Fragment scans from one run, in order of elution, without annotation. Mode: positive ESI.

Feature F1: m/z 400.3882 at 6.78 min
382.3694  10
380.3186  7
379.3139  5
340.3550  5
339.3483  25
338.3444  100
311.3004  3
294.3179  6
277.2202  3
147.1217  3
133.9735  4
102.0953  9
88.0802  10

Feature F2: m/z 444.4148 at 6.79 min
427.4020  3
426.3956  12
425.3423  4
340.3532  6
339.3470  23
338.3438  100
189.1310  8
175.1138  3
165.0959  12
149.1001  16
88.0808  7

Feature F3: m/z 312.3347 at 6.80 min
294.3175  100
168.0958  12
97.1059  20
95.0912  17
83.0917  22
81.0738  11
69.0757  13

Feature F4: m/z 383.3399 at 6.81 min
381.3300  27
365.3217  53
281.2281  32
253.2010  16
239.1824  14
215.1821  21
213.1668  50
211.1519  22
201.1664  16
199.1513  20
185.1358  22
183.1200  20
175.1508  21
173.1368  32
171.1198  18
163.1521  21
161.1368  40
159.1205  90
157.1057  92
149.1360  26
147.1204  53
145.1051  100
143.0888  22
135.1210  33
133.1053  63
131.0900  37
123.1210  22
121.1044  38
119.0893  32
109.1053  46
107.0888  30
105.0738  38
95.0911  35
93.0765  20
91.0600  22
81.0753  41

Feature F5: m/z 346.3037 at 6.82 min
318.3022  4
241.2393  15
240.2354  100
212.2404  13

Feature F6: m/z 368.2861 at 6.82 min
349.2807  7
343.1603  11
331.2648  6
328.1667  21
327.1637  100
325.1471  19
324.3289  22
310.1512  6
309.1535  33
307.1378  25
303.2678  5
233.0992  6
229.0571  8
221.1028  5
215.0414  16
193.0698  6
179.0545  7
173.1378  5
167.0184  5
165.1304  5
165.0391  14
161.1371  7
156.9970  5
155.0192  6
151.1158  15
151.0235  21
149.1360  5
147.1206  16
142.9825  7
141.0032  6
139.0222  6
135.1203  5
133.1052  6
121.1054  5
109.1064  6
91.0606  7

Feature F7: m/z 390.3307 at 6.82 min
388.2849  7
241.2393  19
240.2353  100
212.2410  13

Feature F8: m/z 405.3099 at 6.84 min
369.2794  24
356.2673  13
355.2656  67
338.2580  12
337.2560  36
327.1655  18
319.2442  11
310.2618  32
309.2607  100
284.2695  26
283.2668  47
245.1567  13
241.2397  9
240.2354  79
227.1838  17
215.1823  32
213.1667  24
201.1667  20
199.1509  34
187.1525  13
185.1340  10
175.1529  9
161.1377  12
159.1216  14
157.1039  10
149.1369  26
147.1200  17
146.1093  10
145.1048  47
135.1203  13
133.1053  16
121.1046  11
119.0889  12
109.1055  8
107.0902  19
105.0738  14

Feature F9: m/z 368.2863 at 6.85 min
349.2795  19
344.1654  25
343.1591  42
328.1631  26
327.1659  80
325.1450  21
324.3302  100
309.1543  18
308.1500  15
307.1388  36
231.0879  16
227.1852  16
215.0384  19
213.0239  20
165.0409  24
165.0053  29
151.0260  18
149.0009  14
109.1050  25
95.0902  17
93.0745  15
77.0107  16

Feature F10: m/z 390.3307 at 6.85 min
388.2840  8
351.1631  5
335.1664  4
333.1531  8
331.1396  5
241.2376  14
240.2352  100
212.2411  11
165.0965  5
151.0804  4

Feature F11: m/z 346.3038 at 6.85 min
344.3473  5
344.3148  5
344.2623  3
318.3022  5
262.8520  3
256.8817  5
241.2372  17
240.2357  100
214.9926  3
212.2416  16
176.8710  6
135.1223  4
107.0887  4
95.0882  5
91.0601  4
77.0114  4

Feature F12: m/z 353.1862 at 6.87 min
351.1634  22
336.3293  5
336.1724  16
335.1701  100
334.1619  16
333.1544  72
332.1439  4
331.1389  20
329.1199  5
297.1175  4
294.3204  9
293.1223  4
285.1320  9
283.1150  10
281.0972  4
269.0868  12
256.0734  4
255.0704  18
253.0572  4
243.0754  4
241.0574  5
238.0675  4
237.0609  7
215.0570  5
201.0347  4
193.0697  4
189.0417  4
174.0008  4
165.0406  5
165.0049  5
155.0201  4
153.0031  3
151.0229  8
149.0074  4
141.0028  5
126.9880  4

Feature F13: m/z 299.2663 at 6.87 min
263.2397  15
245.2294  12
203.1820  6
189.1674  10
175.1541  13
165.1308  9
163.1517  20
161.1358  23
151.1160  11
149.1369  38
147.1204  38
137.1368  16
137.1009  6
135.1208  40
133.1052  48
123.1215  33
121.1057  47
119.0900  27
111.1218  12
111.0844  7
109.1055  55
107.0897  42
105.0740  23
97.1055  39
97.0686  16
96.0931  12
95.0905  100
93.0746  39
91.0589  19
83.0908  45
83.0546  8
82.0787  6
81.0750  56
79.0597  20
69.0749  22
67.0606  15

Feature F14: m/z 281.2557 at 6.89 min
263.2389  14
245.2283  11
193.1630  8
175.1521  11
163.1523  22
161.1363  21
151.1140  15
149.1352  29
147.1204  35
137.1354  15
137.0991  9
135.1207  39
133.1060  52
125.1003  9
123.1194  20
123.0852  16
121.1049  36
119.0895  36
111.0852  11
109.1058  67
109.0690  10
107.0897  58
105.0734  31
105.0486  8
97.1063  39
97.0700  28
96.0920  9
95.0899  100
93.0744  35
91.0599  32
83.0907  37
82.0780  9
81.0746  76
79.0596  26
69.0754  23
67.0599  24

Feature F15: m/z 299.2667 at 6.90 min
263.2397  10
245.2290  9
189.1672  10
175.1514  10
163.1519  15
161.1365  21
151.1162  9
149.1365  24
147.1207  25
139.1174  9
137.1355  9
137.0990  6
135.1205  39
133.1044  41
125.0997  5
123.1213  29
123.0848  5
121.1057  38
119.0900  23
111.1213  13
111.0843  11
109.1059  46
107.0896  32
105.0739  16
97.1060  29
97.0699  19
96.0925  7
95.0902  100
93.0749  30
91.0588  15
85.0708  6
83.0908  33
81.0755  54
79.0590  14
69.0758  21
67.0601  16

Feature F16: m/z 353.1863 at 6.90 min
351.1645  15
336.1724  20
335.1686  100
334.1614  15
333.1541  74
331.1384  22
329.1251  6
294.3184  12
293.1208  5
285.1321  5
283.1145  14
281.0995  7
279.1039  5
277.0900  5
269.0874  12
256.0753  4
255.0697  16
251.0762  6
250.0701  5
238.0661  5
237.0608  10
229.0672  5
227.0525  6
201.0291  6
193.0352  5
187.0085  6
175.0213  5
168.9995  4
167.0186  5
165.0395  9
165.0034  5
155.0192  4
153.0013  6
151.0247  8
149.0068  6
141.0044  7

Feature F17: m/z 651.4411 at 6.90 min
367.1578  4
354.1833  24
353.1797  100
352.1821  5
351.1776  5
336.1727  6
335.1697  25
333.1575  6

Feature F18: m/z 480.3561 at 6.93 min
480.3497  98
426.3516  3
425.3452  11
356.1581  4
351.1898  3
337.2028  3
310.1439  4
299.0690  4
283.1754  3
244.1523  3
240.1020  28
231.1420  5
229.1265  3
205.1236  9
203.1097  5
191.1119  7
189.1308  5
188.9375  3
185.0817  8
184.0771  100
182.0340  5
181.0299  22
177.1144  4
166.0971  4
166.0645  3
165.0961  38
149.0994  14
139.0809  5
133.0888  6
125.0043  29
123.1204  3
105.1120  4
104.1117  61
95.0895  6
86.1017  13

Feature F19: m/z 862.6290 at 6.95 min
845.5838  3
305.2007  4
247.1584  10
233.1781  5
190.1193  4
189.1153  19
175.1358  14
132.0781  6
131.0746  100
117.0958  17
103.0796  13

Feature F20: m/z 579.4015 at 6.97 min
577.3600  7
576.4857  5
386.3537  16
385.3490  54
369.3506  6
368.3407  26
367.3380  100
311.2756  5
283.2443  8
273.2207  5
259.2105  10
257.2298  9
255.2142  16
241.1983  19
227.1821  6
219.1774  5
215.1845  7
205.1625  8
203.1825  5
201.1670  8
189.1677  6
187.1518  13
179.1837  10
163.1529  7
161.1380  8
159.1201  8
159.0336  8
149.1366  8
147.1199  8
141.0221  51
135.1207  7
123.1216  8
121.1067  6
111.1206  5
109.1053  7
95.0914  5

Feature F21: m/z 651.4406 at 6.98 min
371.1913  3
355.1830  9
354.1828  23
353.1798  100
352.1841  4
351.1829  7
336.1725  12
335.1692  52

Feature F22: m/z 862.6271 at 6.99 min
845.5780  3
353.1812  3
305.1988  7
247.1582  8
233.1770  5
189.1144  16
175.1380  8
132.0770  6
131.0743  100
117.0947  13
103.0793  9

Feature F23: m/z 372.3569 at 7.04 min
372.3541  9
370.4042  31
370.3326  8
335.2965  16
325.3316  9
319.3025  29
309.3162  7
301.2885  8
291.3046  7
284.2719  13
283.2664  100
212.2056  9
183.1788  8
175.1510  10
167.1459  8
165.1686  9
155.1489  15
151.0808  20
147.1216  26
141.1330  16
139.1134  8
137.1372  15
137.1015  10
135.1202  14
133.1060  13
123.1218  12
121.1047  18
111.1198  11
111.0860  8
109.1065  46
97.1062  19
97.0678  9
95.0900  56
85.1053  7
83.0917  27
81.0762  17

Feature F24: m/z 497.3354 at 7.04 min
495.3087  42
495.2402  24
477.2227  24
341.1770  28
327.2005  20
177.1168  49
155.1832  27
133.0919  100
89.0643  43
85.1073  24

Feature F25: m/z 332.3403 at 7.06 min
241.2754  17
240.2719  100
92.0626  5
91.0591  79

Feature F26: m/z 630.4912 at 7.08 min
628.8997  14
628.3893  20
614.4557  7
613.4509  25
592.3878  5
460.2801  4
459.2813  11
415.2592  5
371.2263  3
347.1569  3
287.2603  11
283.1802  4
279.2304  3
265.1703  3
243.2349  17
221.1405  14
199.2077  13
177.1154  51
161.1225  7
155.1824  13
141.1697  4
135.1045  4
134.0940  7
133.0903  100
131.0759  8
117.0952  9
99.1217  5
97.1074  3
90.0673  4
89.0652  64
85.1059  16
71.0920  4

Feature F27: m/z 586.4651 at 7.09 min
584.8685  19
584.3674  41
570.4316  9
569.4319  22
548.8619  3
548.3517  9
415.2555  10
371.2265  8
327.2039  3
287.2606  8
283.1830  5
265.1683  5
243.2339  14
221.1421  11
217.1223  3
199.2106  12
180.0653  4
177.1166  55
155.1840  10
134.0923  6
133.0902  100
131.0749  7
117.0942  9
113.1376  4
90.0688  4
89.0643  62
87.0491  4
85.1065  12
71.0897  4

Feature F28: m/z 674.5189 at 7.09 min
672.4694  3
672.4172  7
671.3843  4
670.8835  3
658.4769  6
657.4772  21
593.3210  3
503.3050  5
459.2792  4
415.2560  3
340.0173  4
309.1903  4
287.2614  7
266.1798  3
265.1681  13
243.2348  22
221.1410  12
211.9368  4
199.2089  14
178.1175  3
177.1159  46
175.0997  10
161.1207  4
155.1834  17
155.1041  4
135.1006  3
134.0934  8
133.0905  100
131.0736  8
117.0962  7
89.0645  50
87.0492  4
85.1055  9
73.0706  3

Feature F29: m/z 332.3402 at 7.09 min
241.2779  15
240.2723  100
226.8979  3
205.0204  6
118.9485  3
97.9745  5
95.0887  4
92.0616  5
91.0591  81

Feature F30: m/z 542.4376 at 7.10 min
542.4324  5
540.8431  11
540.3395  16
526.4074  10
525.3995  20
504.8318  5
504.3351  4
426.2763  4
371.2291  13
327.2043  7
287.2629  8
243.2359  17
221.1409  8
199.2091  15
178.1185  4
177.1167  35
155.1835  15
134.0946  6
133.0899  100
131.0752  7
117.0968  8
107.0741  3
99.1202  4
89.0645  56
87.0490  6
85.1056  13
71.0914  3

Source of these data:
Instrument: impact
Preparation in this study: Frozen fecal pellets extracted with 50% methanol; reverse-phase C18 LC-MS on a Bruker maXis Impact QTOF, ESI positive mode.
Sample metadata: run type: pooled QC; method: LC-MS C18 positive ESI, maXis Impact
